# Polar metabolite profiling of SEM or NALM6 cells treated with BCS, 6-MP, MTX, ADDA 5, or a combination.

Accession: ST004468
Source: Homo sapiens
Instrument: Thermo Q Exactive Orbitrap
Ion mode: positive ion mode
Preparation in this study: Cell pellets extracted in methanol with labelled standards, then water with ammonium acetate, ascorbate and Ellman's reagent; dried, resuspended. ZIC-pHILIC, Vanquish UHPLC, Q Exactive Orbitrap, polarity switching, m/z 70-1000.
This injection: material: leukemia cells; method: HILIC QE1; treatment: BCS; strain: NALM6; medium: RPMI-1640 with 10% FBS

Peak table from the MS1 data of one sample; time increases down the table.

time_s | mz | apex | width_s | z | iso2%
40 | 124.074 | 2.2e5 | 19 | - | -
40 | 124.106 | 7.5e4 | 19 | - | -
40 | 124.116 | 6.6e4 | 16 | - | -
40 | 140.045 | 6.1e4 | 18 | - | -
41 | 126.093 | 4.2e5 | 9 | - | -
41 | 151.050 | 9.0e4 | 92 | - | -
42 | 98.075 | 1.6e5 | 21 | - | -
42 | 219.135 | 9.7e4 | 13 | - | -
42 | 152.081 | 7.7e4 | 42 | - | -
42 | 164.034 | 5.0e4 | 21 | - | -
42 | 169.133 | 5.0e4 | 9 | - | -
44 | 160.901 | 1.2e5 | 81 | - | -
44 | 385.203 | 9.9e4 | 31 | - | -
44 | 436.222 | 7.9e4 | 30 | - | -
44 | 415.008 | 7.5e4 | 12 | - | -
44 | 191.164 | 5.8e4 | 55 | - | -
44 | 140.107 | 5.7e4 | 13 | - | -
44 | 96.044 | 5.6e4 | 6 | - | -
44 | 178.061 | 5.0e4 | 19 | - | -
44 | 110.060 | 4.9e4 | 12 | - | -
45 | 75.100 | 7.6e5 | 6 | - | -
45 | 144.982 | 2.0e5 | 54 | - | -
45 | 250.891 | 1.1e5 | 31 | - | -
45 | 551.170 | 9.4e4 | 33 | - | -
45 | 129.065 | 6.2e4 | 37 | - | -
47 | 111.091 | 8.4e5 | 18 | - | -
47 | 737.545 | 6.5e5 | 7 | 1 | -
47 | 533.292 | 4.4e5 | 9 | 1 | -
47 | 82.052 | 3.9e5 | 16 | - | -
47 | 681.482 | 2.7e5 | 9 | - | -
47 | 522.251 | 1.8e5 | 7 | - | -
47 | 236.110 | 1.6e5 | 21 | - | -
47 | 259.088 | 1.4e5 | 10 | - | -
47 | 401.198 | 1.1e5 | 22 | - | -
47 | 512.284 | 9.6e4 | 22 | - | -
47 | 329.112 | 9.1e4 | 18 | - | -
47 | 339.160 | 8.7e4 | 7 | - | -
47 | 449.365 | 8.5e4 | 6 | - | -
47 | 765.575 | 8.4e4 | 12 | - | -
47 | 786.598 | 8.2e4 | 22 | - | -
47 | 238.122 | 7.7e4 | 27 | - | -
47 | 399.394 | 7.5e4 | 46 | - | -
47 | 290.884 | 7.4e4 | 15 | - | -
47 | 289.248 | 7.1e4 | 16 | - | -
47 | 244.154 | 6.5e4 | 29 | - | -
47 | 155.106 | 6.4e4 | 12 | - | -
47 | 130.061 | 6.2e4 | 23 | - | -
47 | 252.105 | 6.0e4 | 12 | - | -
47 | 187.180 | 6.0e4 | 30 | - | -
47 | 153.091 | 6.0e4 | 13 | - | -
47 | 665.458 | 5.8e4 | 36 | - | -
47 | 328.175 | 5.8e4 | 13 | - | -
47 | 432.386 | 5.7e4 | 12 | - | -
47 | 216.086 | 4.8e4 | 12 | - | -
48 | 172.133 | 2.1e5 | 87 | - | -
48 | 234.917 | 9.3e4 | 62 | - | -
48 | 180.065 | 7.0e4 | 33 | - | -
48 | 146.925 | 6.7e4 | 20 | - | -
48 | 308.167 | 5.6e4 | 29 | - | -
48 | 225.196 | 5.3e4 | 12 | - | -
48 | 206.066 | 5.1e4 | 10 | - | -
48 | 151.096 | 5.1e4 | 9 | - | -
48 | 194.084 | 4.6e4 | 16 | - | -
48 | 330.151 | 4.3e4 | 10 | - | -
50 | 144.927 | 5.0e5 | 95 | - | -
50 | 137.065 | 6.0e4 | 9 | - | -
50 | 97.991 | 5.7e4 | 13 | - | -
50 | 143.081 | 5.4e4 | 33 | - | -
51 | 124.050 | 4.0e5 | 9 | - | -
51 | 110.071 | 1.1e5 | 35 | - | -
51 | 396.998 | 5.7e4 | 23 | - | -
51 | 121.028 | 4.8e4 | 7 | - | -
51 | 156.065 | 4.3e4 | 13 | - | -
54 | 180.029 | 5.3e4 | 13 | - | -
54 | 202.143 | 4.1e4 | 15 | - | -
56 | 200.128 | 4.6e4 | 9 | - | -
56 | 346.331 | 4.1e4 | 14 | - | -
57 | 124.123 | 5.7e5 | 9 | - | -
57 | 139.074 | 5.2e5 | 8 | - | -
57 | 254.120 | 2.6e5 | 32 | - | -
57 | 139.050 | 2.4e5 | 75 | - | -
57 | 100.082 | 1.8e5 | 16 | - | -
57 | 290.268 | 1.1e5 | 59 | - | -
57 | 124.065 | 9.7e4 | 22 | - | -
57 | 140.126 | 9.2e4 | 22 | - | -
57 | 188.128 | 7.6e4 | 33 | - | -
57 | 96.068 | 6.8e4 | 27 | - | -
57 | 220.119 | 5.8e4 | 31 | - | -
57 | 101.034 | 5.3e4 | 12 | - | -
57 | 142.061 | 5.1e4 | 13 | - | -
57 | 183.040 | 5.0e4 | 14 | - | -
59 | 124.094 | 3.4e5 | 33 | - | -
59 | 274.910 | 7.1e4 | 33 | - | -
60 | 151.021 | 7.9e4 | 17 | - | -
60 | 152.047 | 5.9e4 | 38 | - | -
62 | 503.229 | 1.0e5 | 40 | - | -
62 | 549.231 | 8.2e4 | 20 | - | -
62 | 476.393 | 6.2e4 | 17 | - | -
62 | 553.185 | 5.3e4 | 14 | - | -
62 | 184.133 | 5.1e4 | 49 | - | -
65 | 338.157 | 2.7e5 | 16 | - | -
65 | 521.196 | 1.8e5 | 28 | - | -
65 | 710.516 | 1.6e5 | 27 | - | -
65 | 512.284 | 1.1e5 | 14 | - | -
65 | 136.075 | 9.6e4 | 29 | - | -
65 | 210.196 | 9.5e4 | 64 | - | -
65 | 564.223 | 8.9e4 | 16 | - | -
65 | 88.021 | 8.7e4 | 53 | - | -
65 | 449.366 | 8.6e4 | 45 | - | -
65 | 270.242 | 8.2e4 | 30 | - | -
65 | 300.216 | 7.9e4 | 86 | - | -
65 | 765.574 | 7.1e4 | 16 | - | -
65 | 200.128 | 6.6e4 | 45 | - | -
65 | 271.106 | 6.5e4 | 10 | - | -
65 | 205.191 | 6.3e4 | 17 | - | -
65 | 123.100 | 6.1e4 | 34 | - | -
65 | 415.008 | 5.6e4 | 10 | - | -
65 | 682.485 | 5.5e4 | 17 | - | -
67 | 149.082 | 5.3e5 | 42 | - | -
67 | 124.125 | 4.8e5 | 8 | - | -
67 | 124.095 | 3.2e5 | 10 | - | -
67 | 120.044 | 2.0e5 | 67 | - | -
67 | 169.060 | 6.7e4 | 28 | - | -
67 | 255.111 | 5.5e4 | 8 | - | -
67 | 206.066 | 5.3e4 | 19 | - | -
67 | 367.005 | 4.9e4 | 16 | - | -
67 | 429.182 | 4.8e4 | 19 | - | -
68 | 142.122 | 6.6e4 | 98 | - | -
68 | 415.172 | 4.7e4 | 10 | - | -
68 | 399.346 | 4.4e4 | 32 | - | -
68 | 363.160 | 3.8e4 | 11 | - | -
70 | 124.060 | 1.0e5 | 39 | - | -
70 | 197.122 | 5.8e4 | 24 | - | -
70 | 144.065 | 4.6e4 | 22 | - | -
72 | 312.125 | 1.4e5 | 34 | - | -
72 | 124.039 | 1.1e5 | 98 | - | -
72 | 464.373 | 7.1e4 | 29 | - | -
72 | 168.069 | 6.6e4 | 45 | - | -
72 | 130.086 | 6.2e4 | 57 | - | -
72 | 164.082 | 5.6e4 | 38 | - | -
72 | 129.065 | 4.7e4 | 24 | - | -
72 | 155.106 | 3.9e4 | 6 | - | -
73 | 124.049 | 4.4e5 | 18 | - | -
73 | 124.099 | 1.6e5 | 28 | - | -
73 | 109.063 | 9.5e4 | 59 | - | -
73 | 180.065 | 4.9e4 | 24 | - | -
75 | 248.091 | 9.6e4 | 41 | - | -
75 | 123.446 | 8.1e4 | 26 | - | -
75 | 124.732 | 7.8e4 | 28 | - | -
75 | 121.028 | 5.9e4 | 31 | - | -
75 | 163.132 | 5.3e4 | 19 | - | -
75 | 245.072 | 5.3e4 | 10 | - | -
77 | 737.545 | 6.7e5 | 16 | - | -
77 | 396.198 | 5.0e5 | 60 | 1 | -
77 | 506.256 | 4.6e5 | 45 | - | -
77 | 444.379 | 3.8e5 | 41 | - | -
77 | 378.169 | 3.5e5 | 101 | - | -
77 | 448.362 | 3.1e5 | 15 | - | -
77 | 548.228 | 2.7e5 | 16 | - | -
77 | 386.162 | 2.6e5 | 18 | - | -
77 | 370.167 | 1.9e5 | 58 | - | -
77 | 159.157 | 1.7e5 | 62 | - | -
77 | 374.362 | 1.6e5 | 23 | - | -
77 | 436.222 | 1.5e5 | 50 | - | -
77 | 313.117 | 1.4e5 | 56 | - | -
77 | 328.175 | 1.4e5 | 18 | - | -
77 | 439.223 | 1.3e5 | 39 | - | -
77 | 665.458 | 1.2e5 | 10 | - | -
77 | 385.203 | 1.1e5 | 16 | - | -
77 | 468.241 | 1.1e5 | 19 | - | -
77 | 372.237 | 1.1e5 | 8 | - | -
77 | 425.286 | 9.9e4 | 23 | - | -
77 | 144.138 | 8.6e4 | 24 | - | -
77 | 163.075 | 8.4e4 | 21 | - | -
77 | 208.169 | 8.1e4 | 19 | - | -
77 | 150.102 | 8.0e4 | 49 | - | -
77 | 150.018 | 8.0e4 | 52 | - | -
77 | 110.060 | 7.0e4 | 23 | - | -
77 | 762.595 | 6.9e4 | 13 | - | -
77 | 112.095 | 6.4e4 | 56 | - | -
77 | 256.263 | 6.4e4 | 23 | - | -
77 | 191.164 | 5.5e4 | 31 | - | -
77 | 137.042 | 5.4e4 | 11 | - | -
77 | 96.044 | 5.3e4 | 24 | - | -
80 | 163.097 | 8.0e5 | 8 | - | -
80 | 139.073 | 7.9e5 | 8 | - | -
80 | 124.051 | 5.1e5 | 13 | - | -
80 | 124.125 | 5.0e5 | 10 | - | -
80 | 156.076 | 3.4e5 | 11 | - | -
80 | 98.047 | 1.8e5 | 16 | - | -
80 | 124.111 | 1.1e5 | 32 | - | -
80 | 154.097 | 9.6e4 | 44 | - | -
80 | 101.066 | 8.9e4 | 28 | - | -
80 | 98.068 | 8.5e4 | 16 | - | -
80 | 96.055 | 6.6e4 | 26 | - | -
80 | 425.409 | 5.5e4 | 11 | - | -
80 | 135.055 | 4.9e4 | 31 | - | -
80 | 288.114 | 4.8e4 | 18 | - | -
80 | 370.222 | 4.6e4 | 18 | - | -
81 | 107.060 | 1.4e5 | 15 | - | -
81 | 252.105 | 8.7e4 | 31 | - | -
81 | 254.084 | 6.1e4 | 8 | - | -
81 | 315.174 | 6.0e4 | 15 | - | -
81 | 238.122 | 5.3e4 | 19 | - | -
81 | 280.162 | 5.1e4 | 29 | - | -
81 | 225.195 | 4.6e4 | 11 | - | -
83 | 167.092 | 4.9e5 | 77 | - | -
83 | 82.052 | 4.3e5 | 10 | - | -
83 | 76.039 | 3.2e5 | 55 | - | -
83 | 124.095 | 3.1e5 | 16 | - | -
83 | 163.111 | 6.6e4 | 37 | - | -
83 | 365.025 | 6.3e4 | 16 | - | -
83 | 250.891 | 6.1e4 | 36 | - | -
85 | 212.212 | 1.8e5 | 78 | - | -
85 | 239.148 | 1.3e5 | 56 | - | -
85 | 286.248 | 1.2e5 | 37 | - | -
85 | 445.382 | 1.1e5 | 71 | - | -
85 | 175.148 | 9.8e4 | 93 | - | -
85 | 164.143 | 8.9e4 | 74 | - | -
85 | 156.102 | 7.6e4 | 75 | - | -
85 | 289.248 | 7.0e4 | 28 | - | -
85 | 396.998 | 6.2e4 | 13 | - | -
85 | 202.143 | 5.4e4 | 16 | - | -
85 | 166.086 | 4.5e4 | 16 | - | -
85 | 132.065 | 3.8e4 | 10 | - | -
86 | 128.953 | 5.2e5 | 70 | - | -
86 | 187.180 | 5.4e4 | 16 | - | -
88 | 146.925 | 6.4e4 | 11 | - | -
88 | 462.209 | 5.8e4 | 23 | - | -
88 | 198.017 | 5.3e4 | 15 | - | -
90 | 124.057 | 5.9e4 | 15 | - | -
90 | 274.910 | 5.5e4 | 6 | - | -
91 | 73.076 | 8.1e4 | 18 | - | -
91 | 432.387 | 6.4e4 | 39 | - | -
91 | 457.290 | 5.9e4 | 15 | - | -
91 | 295.119 | 5.3e4 | 13 | - | -
91 | 208.169 | 5.2e4 | 20 | - | -
91 | 140.126 | 5.0e4 | 15 | - | -
93 | 150.127 | 1.6e5 | 70 | - | -
94 | 124.049 | 3.8e5 | 10 | - | -
94 | 308.167 | 5.3e4 | 29 | - | -
96 | 461.358 | 1.9e5 | 41 | - | -
96 | 250.177 | 1.2e5 | 68 | - | -
96 | 399.394 | 7.3e4 | 13 | - | -
96 | 123.100 | 7.1e4 | 28 | - | -
96 | 215.139 | 6.9e4 | 15 | - | -
96 | 163.111 | 5.2e4 | 8 | - | -
98 | 170.096 | 8.3e4 | 55 | - | -
98 | 109.063 | 7.1e4 | 11 | - | -
98 | 164.034 | 5.8e4 | 11 | - | -
98 | 243.056 | 5.5e4 | 13 | - | -
98 | 96.055 | 5.4e4 | 10 | - | -
98 | 78.956 | 4.7e4 | 28 | - | -
98 | 505.260 | 4.2e4 | 13 | - | -
99 | 123.446 | 1.1e5 | 10 | - | -
99 | 116.107 | 1.1e5 | 21 | - | -
99 | 234.077 | 9.1e4 | 53 | - | -
99 | 176.139 | 8.4e4 | 19 | - | -
99 | 193.143 | 7.1e4 | 55 | - | -
99 | 130.061 | 7.1e4 | 13 | - | -
99 | 216.195 | 6.3e4 | 34 | - | -
99 | 113.034 | 5.0e4 | 13 | - | -
101 | 84.064 | 1.2e5 | 16 | - | -
101 | 298.127 | 1.1e5 | 16 | - | -
101 | 124.732 | 9.6e4 | 10 | - | -
101 | 116.081 | 8.7e4 | 16 | - | -
101 | 248.091 | 8.6e4 | 18 | - | -
101 | 152.070 | 6.7e4 | 53 | - | -
101 | 72.044 | 6.2e4 | 11 | - | -
101 | 227.175 | 5.6e4 | 23 | - | -
101 | 181.158 | 5.3e4 | 13 | - | -
101 | 204.065 | 5.1e4 | 13 | - | -
103 | 104.107 | 1.5e5 | 15 | - | -
104 | 101.034 | 7.5e4 | 34 | - | -
106 | 518.256 | 4.7e5 | 41 | - | -
106 | 244.088 | 1.1e5 | 39 | - | -
106 | 305.141 | 9.0e4 | 55 | - | -
106 | 97.076 | 8.8e4 | 42 | - | -
106 | 360.237 | 5.0e4 | 11 | - | -
107 | 82.052 | 7.2e5 | 7 | - | -
107 | 438.220 | 3.9e5 | 39 | - | -
107 | 435.219 | 3.6e5 | 62 | - | -
107 | 537.191 | 3.2e5 | 18 | - | -
107 | 87.092 | 2.4e5 | 24 | - | -
107 | 362.157 | 2.2e5 | 31 | - | -
107 | 381.171 | 1.9e5 | 13 | - | -
107 | 445.177 | 1.8e5 | 19 | - | -
107 | 103.086 | 1.8e5 | 27 | - | -
107 | 452.246 | 1.6e5 | 7 | - | -
107 | 354.227 | 1.4e5 | 44 | - | -
107 | 428.384 | 1.4e5 | 29 | - | -
107 | 128.107 | 1.3e5 | 18 | - | -
107 | 130.159 | 1.2e5 | 32 | - | -
107 | 353.324 | 1.0e5 | 13 | - | -
107 | 427.166 | 9.6e4 | 42 | - | -
107 | 88.112 | 9.1e4 | 23 | - | -
107 | 182.190 | 8.7e4 | 13 | - | -
109 | 412.389 | 1.5e5 | 41 | - | -
109 | 299.073 | 1.2e5 | 16 | - | -
109 | 270.242 | 8.6e4 | 19 | - | -
109 | 160.096 | 8.0e4 | 67 | - | -
109 | 314.341 | 6.8e4 | 11 | - | -
111 | 339.289 | 5.5e5 | 11 | - | -
111 | 350.157 | 2.6e5 | 71 | - | -
111 | 251.185 | 2.0e5 | 76 | - | -
111 | 126.102 | 1.8e5 | 21 | - | -
111 | 312.126 | 1.4e5 | 29 | - | -
111 | 200.164 | 1.3e5 | 32 | - | -
111 | 309.226 | 1.2e5 | 39 | - | -
111 | 448.232 | 1.1e5 | 16 | - | -
112 | 814.558 | 8.5e5 | 13 | 1 | -
112 | 840.572 | 7.1e5 | 13 | 1 | -
112 | 680.479 | 6.1e5 | 16 | - | -
112 | 788.544 | 5.7e5 | 13 | 1 | -
112 | 577.518 | 4.6e5 | 13 | 1 | -
112 | 885.546 | 4.3e5 | 11 | 1 | -
112 | 943.419 | 2.8e5 | 10 | - | -
112 | 884.542 | 2.7e5 | 10 | - | -
112 | 860.540 | 2.5e5 | 8 | - | -
114 | 663.453 | 5.7e5 | 16 | - | -
114 | 625.518 | 5.2e5 | 11 | 1 | -
114 | 909.544 | 3.8e5 | 11 | - | -
114 | 930.424 | 2.7e5 | 6 | - | -
114 | 603.534 | 2.5e5 | 6 | - | -
114 | 810.526 | 1.9e5 | 10 | - | -
114 | 599.502 | 1.8e5 | 10 | - | -
114 | 396.162 | 1.4e5 | 16 | - | -
114 | 104.070 | 1.2e5 | 13 | - | -
114 | 211.169 | 1.2e5 | 26 | - | -
115 | 902.393 | 8.1e5 | 10 | 1 | -
115 | 72.068 | 6.2e5 | 8 | - | -
115 | 762.528 | 5.5e5 | 14 | 1 | 70
115 | 468.974 | 4.5e5 | 16 | - | -
115 | 682.362 | 3.8e5 | 8 | - | -
115 | 885.366 | 3.4e5 | 8 | - | -
115 | 238.089 | 1.7e5 | 58 | - | -
115 | 637.305 | 1.4e5 | 8 | - | -
117 | 718.537 | 9.2e5 | 26 | - | -
117 | 748.525 | 8.9e5 | 26 | 1 | -
117 | 87.399 | 8.6e5 | 21 | - | -
117 | 820.617 | 7.9e5 | 6 | 1 | -
117 | 818.604 | 7.1e5 | 21 | 1 | -
117 | 780.588 | 7.0e5 | 24 | 1 | -
117 | 86.951 | 7.0e5 | 21 | - | -
117 | 90.066 | 6.8e5 | 21 | - | -
117 | 674.286 | 6.6e5 | 8 | - | -
117 | 81.394 | 6.6e5 | 26 | - | -
117 | 84.619 | 6.4e5 | 29 | - | -
117 | 89.842 | 6.4e5 | 19 | - | -
117 | 466.174 | 6.2e5 | 11 | - | -
117 | 87.398 | 6.0e5 | 22 | - | -
117 | 742.572 | 6.0e5 | 29 | 1 | -
117 | 695.357 | 5.9e5 | 10 | - | -
117 | 822.634 | 5.6e5 | 26 | 1 | -
117 | 918.370 | 5.2e5 | 10 | 1 | -
117 | 86.950 | 5.2e5 | 29 | - | -
117 | 764.556 | 5.1e5 | 18 | - | -
117 | 84.285 | 4.8e5 | 21 | - | -
117 | 880.587 | 4.7e5 | 11 | 1 | -
117 | 876.557 | 4.6e5 | 13 | 1 | -
117 | 89.840 | 4.5e5 | 18 | - | -
117 | 804.551 | 4.4e5 | 26 | 1 | -
117 | 81.393 | 4.4e5 | 29 | - | -
117 | 742.535 | 4.3e5 | 32 | 1 | -
117 | 87.511 | 3.9e5 | 16 | - | -
117 | 449.148 | 3.8e5 | 10 | - | -
117 | 90.064 | 3.7e5 | 14 | - | -
117 | 778.572 | 3.6e5 | 24 | 1 | -
117 | 90.177 | 3.4e5 | 14 | - | -
117 | 84.283 | 3.4e5 | 14 | - | -
117 | 844.651 | 3.3e5 | 14 | - | -
117 | 822.598 | 3.3e5 | 21 | - | -
117 | 87.063 | 3.2e5 | 13 | - | -
117 | 87.623 | 3.2e5 | 16 | - | -
117 | 89.954 | 3.0e5 | 14 | - | -
117 | 81.506 | 3.0e5 | 14 | - | -
117 | 738.507 | 2.9e5 | 10 | - | -
117 | 730.572 | 2.9e5 | 16 | - | -
117 | 738.541 | 2.8e5 | 16 | - | -
117 | 87.509 | 2.8e5 | 16 | - | -
117 | 776.551 | 2.6e5 | 11 | 1 | -
117 | 878.568 | 2.4e5 | 13 | - | -
117 | 882.599 | 2.3e5 | 11 | - | -
117 | 87.061 | 2.3e5 | 11 | - | -
117 | 85.174 | 2.3e5 | 10 | - | -
117 | 85.394 | 2.3e5 | 10 | - | -
117 | 85.398 | 2.2e5 | 10 | - | -
117 | 84.396 | 2.2e5 | 10 | - | -
117 | 89.952 | 2.1e5 | 8 | - | -
117 | 85.173 | 1.9e5 | 8 | - | -
117 | 866.635 | 1.9e5 | 11 | - | -
117 | 282.115 | 1.7e5 | 14 | - | -
117 | 749.619 | 1.4e5 | 8 | - | -
117 | 755.574 | 1.4e5 | 6 | - | -
117 | 868.650 | 1.3e5 | 8 | - | -
119 | 425.010 | 1.9e5 | 10 | - | -
120 | 342.190 | 2.7e5 | 8 | - | -
122 | 470.068 | 8.9e5 | 16 | 1 | -
122 | 399.250 | 8.3e5 | 14 | - | -
122 | 237.111 | 5.4e5 | 10 | - | -
